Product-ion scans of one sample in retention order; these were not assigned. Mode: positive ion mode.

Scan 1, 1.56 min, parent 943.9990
mz,intensity
115.0384,54
433.9535,62
943.9905,999

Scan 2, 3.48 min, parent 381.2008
mz,intensity
102.0871,33
111.1033,40
151.0834,166
152.0885,46
177.0660,46
178.0827,66
185.1161,71
186.9975,41
190.1190,33
202.0873,44
207.0712,65
215.0921,36
224.1040,51
230.1023,43
232.1240,36
244.1189,69
245.1271,38
251.1007,155
252.1031,61
270.1346,59
314.1465,34
325.1761,34
350.1431,34
364.2527,34
377.1372,34
378.3006,34
379.1649,201
381.1982,999

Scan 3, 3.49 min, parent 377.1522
mz,intensity
115.0517,58
126.0520,82
143.0490,64
144.0797,94
149.0609,55
173.0566,158
174.0605,101
175.0768,122
181.0801,136
187.0614,60
188.0641,181
190.0800,71
193.0866,136
202.0853,168
204.1008,164
205.1355,52
206.9638,54
210.9904,81
214.0838,67
223.1107,79
227.0743,114
228.0941,74
244.1163,113
287.8831,130
289.8878,71
375.1675,81
377.1501,999

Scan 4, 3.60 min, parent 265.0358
mz,intensity
121.0256,23
131.0714,22
143.0737,27
150.1607,23
156.0681,54
169.0803,31
170.0831,219
171.0864,29
172.0934,26
185.1094,26
186.1120,23
190.2149,22
205.0807,23
207.9776,31
220.9822,53
222.9821,48
223.0602,25
223.9863,37
234.9856,130
236.9854,45
249.0017,563
249.7319,24
250.0099,999
251.0022,427
252.0081,792
253.0094,58
263.1205,25
265.0337,594

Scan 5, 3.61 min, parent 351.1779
mz,intensity
144.0701,72
148.1087,62
181.0814,49
195.0953,66
198.1149,62
222.9825,74
302.8966,84
303.8972,999
304.9010,126
348.9405,44
349.1603,84
349.1873,78

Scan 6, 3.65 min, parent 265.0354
mz,intensity
111.0823,43
130.0647,43
134.0458,38
155.0591,31
156.0687,60
170.0839,255
171.0907,44
172.0949,58
205.1289,70
207.9767,56
209.9731,51
220.9837,58
221.9962,39
222.9812,54
226.7675,37
232.9516,36
234.9860,130
236.9854,53
241.8932,38
249.0013,756
250.0092,999
251.0009,434
251.7316,36
252.0062,935
253.0100,143
263.0033,47
263.1264,66
265.0337,547

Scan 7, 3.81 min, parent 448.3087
mz,intensity
148.0792,58
167.0608,46
172.0436,56
227.1478,113
239.1473,52
277.1062,50
301.8987,999
302.9028,166
303.8966,619
304.8989,53
337.2544,39
346.9684,68
348.9554,73
412.2839,114
417.2595,60
441.2902,45
441.7954,45

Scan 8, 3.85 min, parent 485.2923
mz,intensity
137.0570,220
148.1155,285
151.0318,345
158.0822,255
204.9844,335
213.1660,190
241.1574,385
293.1379,305
319.2498,370
337.2508,400
411.2527,295
412.2854,999
419.1451,285
430.2950,639
431.3017,400
432.2896,190
448.3152,195
449.3082,340
451.2679,195
452.2792,195
466.3128,854
467.3205,609
468.3199,225
476.2868,275
480.3302,365
482.2893,300
483.2537,280
485.2932,350

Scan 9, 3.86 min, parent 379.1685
mz,intensity
135.0398,25
146.0582,32
148.0491,29
149.0600,111
161.0581,27
173.0585,21
174.0549,72
175.9736,24
176.0714,375
177.0744,57
188.0700,77
189.0974,18
202.0853,92
203.0872,32
229.0955,76
230.1059,210
231.1126,811
232.1143,96
243.1062,17
244.1180,20
356.1000,17
377.1478,45
379.1657,999

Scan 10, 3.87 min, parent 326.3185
mz,intensity
100.0752,96
130.0578,46
148.1138,31
169.0739,34
174.1002,47
210.2218,636
211.2251,53
221.9905,33
238.2185,31
255.2462,54
259.1630,49
285.2784,37
293.2298,38
309.3028,67
314.8553,52
324.1573,46
324.3028,99
324.7396,34
326.3160,999

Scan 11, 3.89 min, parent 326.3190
mz,intensity
100.0748,45
105.0704,41
110.1000,42
131.0484,44
148.1084,35
149.1145,75
156.1749,80
169.1304,40
171.1486,62
172.1572,50
207.9748,97
208.2032,40
210.2206,634
211.1892,45
211.2246,125
212.2312,38
237.0732,41
238.2197,66
255.2303,49
255.2620,57
259.1212,48
285.2830,66
307.2719,75
308.3031,72
309.2882,34
324.2158,60
324.3013,62
326.3176,999

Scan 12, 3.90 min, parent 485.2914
mz,intensity
137.0430,211
195.0729,277
213.1650,361
219.1417,295
222.1283,272
223.1553,253
227.1876,202
228.1510,216
229.1666,281
267.2386,286
309.0874,291
318.1752,183
319.2454,511
411.2821,202
412.2823,535
413.2734,544
430.2980,506
448.2987,474
449.2120,202
458.1707,286
466.3160,999
467.3187,619
470.2781,361
471.2846,319
483.2162,211
483.2663,586
485.2846,732

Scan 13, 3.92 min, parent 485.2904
mz,intensity
100.0297,200
158.0890,187
173.1000,174
211.1495,155
213.1623,361
227.1431,164
229.1519,126
241.1913,126
258.9963,264
261.0067,126
300.7458,184
319.2375,226
337.2554,602
412.2838,999
413.2736,303
430.2884,393
431.3009,377
448.3021,303
466.2498,155
466.3141,809
467.3172,406
468.3240,142
470.2920,306
483.2155,122
483.2636,396
485.2911,383

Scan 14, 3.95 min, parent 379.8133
mz,intensity
97.0746,126
132.0611,181
141.0544,234
149.0636,188
159.0421,115
173.0563,144
176.0672,148
178.0845,423
188.0682,133
202.0821,149
203.0885,101
204.0970,108
210.0899,98
219.9746,495
221.9726,186
230.1020,179
231.1128,363
233.1280,410
234.1329,115
245.1262,709
298.8900,234
300.8913,587
302.8906,116
361.6836,101
377.1888,106
377.8143,151
378.0915,138
379.8108,999

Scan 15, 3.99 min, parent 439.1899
mz,intensity
148.1123,34
159.0471,56
206.0858,39
243.1086,30
264.1459,45
298.8910,56
300.8920,89
301.8918,54
325.1633,31
377.8094,214
378.8133,37
379.8101,999
380.8130,150
381.8076,699
382.8100,127
383.8099,145
426.7131,44
437.1748,58
437.2338,45

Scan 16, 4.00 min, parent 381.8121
mz,intensity
97.0758,64
98.0796,30
121.0619,27
135.0416,85
141.0562,94
142.0600,31
173.0575,33
178.0868,169
190.0885,52
194.9617,42
204.1017,39
219.9745,174
220.9794,33
221.9729,214
222.9755,29
232.1192,32
233.1266,182
245.1274,180
285.8666,47
298.8895,95
300.8903,323
301.8947,54
302.8901,164
303.8903,54
364.7831,36
379.8104,999
380.1046,29
381.8069,999

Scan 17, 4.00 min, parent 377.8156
mz,intensity
48.9687,47
97.0782,111
131.0472,50
135.0457,38
140.0550,38
141.0580,156
144.0799,43
178.0853,118
178.9540,45
190.0779,40
190.1065,87
192.9621,60
202.0904,82
219.9751,428
220.9799,68
221.9747,150
233.1278,254
245.1282,154
256.1588,43
269.0140,52
298.8932,371
299.9019,127
300.8919,426
302.8925,51
349.3542,47
364.7901,56
376.1805,49
377.8129,999

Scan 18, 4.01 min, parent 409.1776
mz,intensity
101.0627,84
119.0817,119
165.0550,119
176.0696,164
188.0747,109
189.0738,112
219.0563,84
229.0968,113
230.1035,149
231.1120,559
232.1168,99
245.0411,89
259.0543,92
261.1217,159
276.1128,149
298.8935,122
300.1149,95
301.9161,88
303.0963,85
310.0530,101
319.2462,105
353.2420,85
377.8094,420
379.8081,676
381.8041,257
390.2462,115
407.1526,119
409.1732,999

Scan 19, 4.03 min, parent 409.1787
mz,intensity
165.0533,67
174.0585,31
176.0707,100
177.0734,42
179.0703,63
180.0759,50
188.0720,92
202.0833,67
206.0838,70
208.1003,32
218.0835,67
229.0987,47
230.1045,57
231.1118,189
232.1076,60
235.0597,30
245.0396,35
259.0573,42
260.1124,42
261.1216,98
311.0940,41
342.1214,32
354.2725,37
377.8174,43
379.8087,158
381.8097,94
407.2347,37
409.1732,999

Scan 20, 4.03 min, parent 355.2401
mz,intensity
64.0309,55
89.0957,55
121.0635,181
122.0699,77
147.0803,84
163.0967,58
171.1475,62
210.2242,62
332.2296,36
353.1447,67
353.1882,68
353.2244,57
355.2385,999

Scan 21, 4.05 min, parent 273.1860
mz,intensity
104.9114,255
105.0678,198
135.0819,178
157.0999,174
164.1055,230
170.1068,186
171.1171,190
175.1081,291
187.1510,206
189.1183,170
198.0787,230
199.1522,239
210.9353,230
215.1485,170
228.1350,247
230.9100,235
232.9392,271
235.1359,307
240.1877,214
244.1358,720
245.1492,170
252.7370,202
253.1367,999
258.0977,239
262.1401,942
264.1413,218
271.1269,243
271.2294,247

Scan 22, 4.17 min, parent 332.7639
mz,intensity
109.0991,29
132.0774,31
133.0870,57
134.0964,59
135.1232,34
148.1115,966
149.1152,116
150.1226,28
154.1243,23
171.1526,60
199.1393,34
210.0893,31
210.1764,41
215.1736,44
260.2338,98
262.1426,42
283.0875,28
311.7565,67
330.2054,36
331.1439,24
332.7623,999

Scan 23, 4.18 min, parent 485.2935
mz,intensity
158.0789,113
185.1321,78
199.1482,168
209.1319,139
211.1479,119
213.1641,85
225.1663,147
227.1442,157
227.1792,114
241.1921,127
293.2245,80
319.2398,243
320.2417,159
337.2511,713
338.2566,137
412.2838,975
413.2821,374
414.2739,101
430.2942,870
431.2986,261
432.2993,85
448.3053,476
449.3102,193
466.3152,844
467.3180,342
470.2857,264
476.2843,125
485.2909,999

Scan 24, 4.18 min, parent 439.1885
mz,intensity
165.0533,68
165.0932,64
179.0714,141
195.0658,250
196.0770,64
203.0605,82
204.0986,67
206.0817,131
218.0777,115
259.1048,65
260.1148,239
261.1235,259
261.1614,65
263.1418,75
299.8995,67
301.8981,196
303.8952,78
312.9094,148
314.9077,309
316.9066,113
391.8185,92
393.8254,515
395.8240,599
396.8288,78
397.8175,75
436.8855,96
437.2135,77
439.1866,999

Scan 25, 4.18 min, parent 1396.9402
mz,intensity
412.2849,374
413.2856,111
430.2952,583
431.2970,177
432.3009,26
448.3050,508
449.3063,131
450.3117,30
466.3164,999
467.3194,305
468.3177,64
931.6234,641
932.6285,439
933.6284,141
934.6292,64
1396.9402,60

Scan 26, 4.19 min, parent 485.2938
mz,intensity
158.0810,172
161.1340,94
171.1192,95
185.1321,97
199.1476,95
209.1337,107
213.1649,139
215.1766,90
223.1479,116
227.1449,130
227.1799,126
229.1599,73
304.1919,99
310.2530,75
319.2401,141
320.2422,73
337.2527,571
338.2530,211
412.2836,999
413.2809,262
430.2939,754
431.2986,149
432.2997,83
448.3073,465
449.3102,116
466.3146,742
467.3199,282
470.2824,258

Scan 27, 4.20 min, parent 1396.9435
mz,intensity
337.2487,63
338.2542,43
412.2834,342
413.2879,115
414.3007,45
430.2943,600
431.2946,423
432.2936,75
448.3039,494
449.3094,226
450.3056,54
466.3160,999
467.3188,519
468.3243,66
488.2946,89
927.9269,37
931.5244,49
931.6198,544
932.6289,454
933.6235,154
934.6365,84

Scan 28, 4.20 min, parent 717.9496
mz,intensity
107.0853,65
148.1132,121
241.2039,83
319.2400,126
326.3197,68
332.7661,81
337.2496,145
357.1985,79
375.2109,127
412.2841,877
413.2862,279
414.3039,81
430.2955,356
431.2974,287
448.3080,184
466.3153,458
467.3228,138
485.2776,132
488.1220,65
488.3030,280
504.2621,999
505.2664,359
506.2581,123
507.7482,73
522.2706,145
523.2709,140
716.3608,87
717.9439,303

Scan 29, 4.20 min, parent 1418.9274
mz,intensity
412.2859,56
430.3036,86
448.2977,42
466.3136,51
488.2980,999
488.4363,56
489.3002,225
490.3073,69
953.6085,457
954.6095,337
955.6160,93
956.6252,78
969.5776,57
970.5678,39
1184.2277,45

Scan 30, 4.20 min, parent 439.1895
mz,intensity
165.0556,429
179.0727,173
180.0760,123
195.0657,329
196.0720,89
206.0815,207
207.0798,86
260.1220,126
261.1236,282
262.1316,166
277.1553,140
299.8988,111
301.8982,358
303.8981,150
312.9052,420
313.9126,121
314.9086,470
315.9108,110
316.9042,280
391.8257,192
393.8248,445
394.8179,192
395.8229,564
396.8282,96
397.8232,93
436.8830,200
437.2146,106
439.1854,999

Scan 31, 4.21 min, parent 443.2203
mz,intensity
103.0518,55
107.0498,70
111.0904,123
137.0589,53
165.0552,942
166.0585,90
195.0647,240
196.0668,105
202.0876,68
206.0815,51
208.0989,102
218.0763,49
232.0943,64
238.1118,51
262.1279,96
277.1533,151
293.1537,72
301.8985,68
303.8961,89
314.9068,189
316.9038,270
395.8219,414
396.8230,114
397.8218,192
398.8195,62
440.8821,158
441.2017,584
443.2176,999

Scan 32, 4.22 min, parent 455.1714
mz,intensity
105.0677,49
148.1158,49
179.0739,58
180.1054,57
197.1169,49
210.2250,49
229.0424,79
231.0355,64
245.0728,64
257.0735,91
259.1210,52
261.0940,62
269.0788,78
272.0459,71
286.1010,69
286.1925,60
287.1039,53
288.1103,112
289.1141,58
290.1425,71
300.1143,114
324.0768,61
351.1373,75
382.1047,91
393.2765,54
451.1485,58
453.1699,805
455.1669,999

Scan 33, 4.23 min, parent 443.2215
mz,intensity
97.0776,52
107.0468,41
111.0906,49
135.0461,50
161.0571,97
165.0551,560
166.0579,107
191.0733,42
195.0638,267
208.0968,123
222.1124,87
238.1051,53
261.1242,49
262.1300,107
263.1381,56
275.1401,53
276.1429,46
277.1521,318
293.1434,104
301.8973,84
314.9059,153
316.9058,195
395.8265,347
397.8228,134
440.1871,84
440.8813,113
441.2029,281
443.2163,999

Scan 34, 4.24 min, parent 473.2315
mz,intensity
105.0689,33
124.0814,46
135.0432,36
137.0417,35
148.1141,30
149.0999,41
165.0533,262
166.0587,30
179.0685,56
190.0639,58
195.0651,389
196.0678,61
206.0812,35
207.0940,42
220.0953,40
221.0813,48
238.1097,54
264.1386,33
277.1586,61
278.1629,40
307.1640,59
329.2482,42
332.7665,66
444.2177,50
471.2166,43
473.2260,999

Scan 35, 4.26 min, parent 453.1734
mz,intensity
111.0929,59
208.0452,44
210.1002,56
218.0801,51
222.1056,77
229.0408,118
231.0369,51
245.0668,77
255.0559,82
255.0829,72
257.0705,122
265.0225,47
269.0680,43
276.1123,128
277.1183,75
279.0277,65
285.0872,52
286.1031,59
287.1054,106
288.1093,52
300.1163,123
305.1177,44
307.1169,77
314.1280,74
342.1528,48
357.1682,91
451.1599,72
453.1702,999

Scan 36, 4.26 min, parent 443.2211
mz,intensity
97.0791,52
107.1024,70
111.0911,81
151.0709,62
165.0547,436
166.0568,51
167.0558,50
171.1006,56
191.0727,78
193.0903,101
195.0690,52
208.0973,106
234.1108,84
262.1347,76
263.1416,67
276.1482,58
277.1530,131
282.2693,62
285.8895,76
317.9094,52
332.7578,62
387.9149,62
395.8231,93
397.8190,52
405.2171,71
440.7620,57
441.2047,249
443.2169,999

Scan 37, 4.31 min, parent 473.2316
mz,intensity
137.0558,160
148.1164,110
165.0551,418
166.0605,61
167.0896,80
180.0401,88
180.0706,125
181.0889,80
192.0669,63
195.0651,999
196.0686,199
205.0806,61
219.0976,77
220.1058,59
221.1513,103
233.2043,61
238.1086,115
252.1211,73
263.1646,56
275.1513,69
277.1477,73
278.1252,97
293.1489,111
307.1674,88
332.7639,88
471.2150,486
471.3506,71
473.2265,983

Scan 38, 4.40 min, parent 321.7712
mz,intensity
105.0695,73
110.0951,74
121.0999,51
131.0007,51
133.0863,74
146.8548,51
148.1120,999
149.1137,126
155.1015,55
157.1322,96
158.0904,53
171.1480,46
172.1510,42
191.0798,57
236.1145,41
236.2431,120
237.2427,58
238.1771,55
238.2508,202
239.2550,76
248.0719,64
263.1255,54
274.1358,43
289.1743,74
310.9537,68
311.7582,47
319.1418,46
320.1880,46

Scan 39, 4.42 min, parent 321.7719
mz,intensity
100.8929,73
114.0896,131
122.1066,67
133.0871,220
134.0987,68
148.1114,999
149.1160,124
159.1124,137
171.1495,108
223.1312,52
236.2397,208
237.2337,88
238.2515,337
239.2540,47
251.9714,71
265.1802,54
278.1283,75
278.9282,70
280.0287,71
310.2950,115
319.1907,47
320.1251,54
320.2328,92
321.7715,457

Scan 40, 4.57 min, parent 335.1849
mz,intensity
97.0766,52
122.0555,39
131.0009,33
131.0835,40
133.0930,61
148.1109,119
149.0940,40
149.1149,49
181.0809,81
185.1361,40
229.1284,33
287.1051,50
319.2279,40
332.7503,47
333.2053,41
335.1832,999

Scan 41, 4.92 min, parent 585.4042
mz,intensity
105.0669,27
114.1277,999
115.1303,50
193.0121,34
230.0831,35
255.2056,95
267.1349,40
341.0998,35
343.7864,37
358.2112,33
503.7457,35
521.5959,27
569.3412,26
582.3478,24
583.3284,24
585.4019,648

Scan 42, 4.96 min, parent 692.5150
mz,intensity
129.9310,80
133.0919,154
148.1107,999
149.1140,183
200.1080,81
239.2376,78
279.0348,75
293.9221,73
323.1599,56
363.1493,76
387.2985,216
404.3250,58
406.3256,52
437.1948,134
514.2449,82
692.5112,498

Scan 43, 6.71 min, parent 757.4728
mz,intensity
121.0672,65
233.1914,36
367.2265,40
406.2874,67
523.6546,58
662.4965,67
753.5024,77
757.4706,999

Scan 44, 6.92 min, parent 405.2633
mz,intensity
153.0440,28
189.0246,38
235.1180,37
252.9913,100
293.1329,46
326.0743,30
332.0949,35
334.1690,27
336.0863,37
359.2523,39
386.0221,34
389.1269,35
405.2621,999

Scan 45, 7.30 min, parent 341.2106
mz,intensity
94.9638,82
105.0318,86
163.0773,54
281.0850,88
322.1102,86
325.2092,59
337.6778,84
341.2077,999

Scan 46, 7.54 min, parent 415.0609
mz,intensity
113.0150,51
115.0559,57
117.0285,59
117.0706,97
124.9735,143
127.0118,64
140.0549,84
142.0500,60
145.0652,81
146.0738,106
150.9920,54
154.0483,59
155.0437,180
166.0323,80
181.0409,109
183.0366,153
191.0215,119
193.0202,85
217.0156,53
254.9928,206
255.9929,135
256.9889,999
257.9917,155
258.9894,137
272.1591,62
412.0682,114
413.0608,613
415.0558,214

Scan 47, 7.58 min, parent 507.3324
mz,intensity
142.0614,41
148.1231,33
155.0681,44
171.0582,23
184.0724,20
193.0823,24
199.0895,23
200.0993,22
230.1122,34
287.1502,26
288.9313,29
358.1526,31
381.1826,45
407.2314,21
421.2193,39
422.2045,21
461.2075,30
507.3292,999

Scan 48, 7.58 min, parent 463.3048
mz,intensity
112.0513,26
131.0829,43
134.0997,112
142.0580,25
145.0339,37
156.0763,32
171.0242,34
179.0036,33
186.0862,30
199.0880,25
199.1149,29
206.9955,36
208.9929,25
219.0947,83
220.1026,36
244.9725,43
246.9715,34
337.1585,53
363.2147,27
406.2274,38
409.2755,40
460.7776,38
463.3021,999

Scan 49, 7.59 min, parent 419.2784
mz,intensity
129.0507,60
155.0661,75
227.2061,35
235.9452,45
293.1365,32
333.1693,43
340.1830,35
417.2992,59
419.2754,999

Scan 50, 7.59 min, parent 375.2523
mz,intensity
137.0467,71
171.9683,71
217.0714,71
288.1645,70
373.1488,48
373.2318,85
373.7118,75
375.2502,999

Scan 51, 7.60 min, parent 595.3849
mz,intensity
184.0705,21
186.0861,31
207.1144,33
223.1441,22
230.1073,34
319.1459,24
331.1628,24
389.7118,33
432.7166,34
509.2722,40
575.4057,25
592.4479,23
595.3821,999

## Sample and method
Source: Cyanobacteria
Acquired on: maXis
Preparation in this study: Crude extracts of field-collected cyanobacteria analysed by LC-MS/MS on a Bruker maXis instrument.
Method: maXis LC-MS/MS
Material: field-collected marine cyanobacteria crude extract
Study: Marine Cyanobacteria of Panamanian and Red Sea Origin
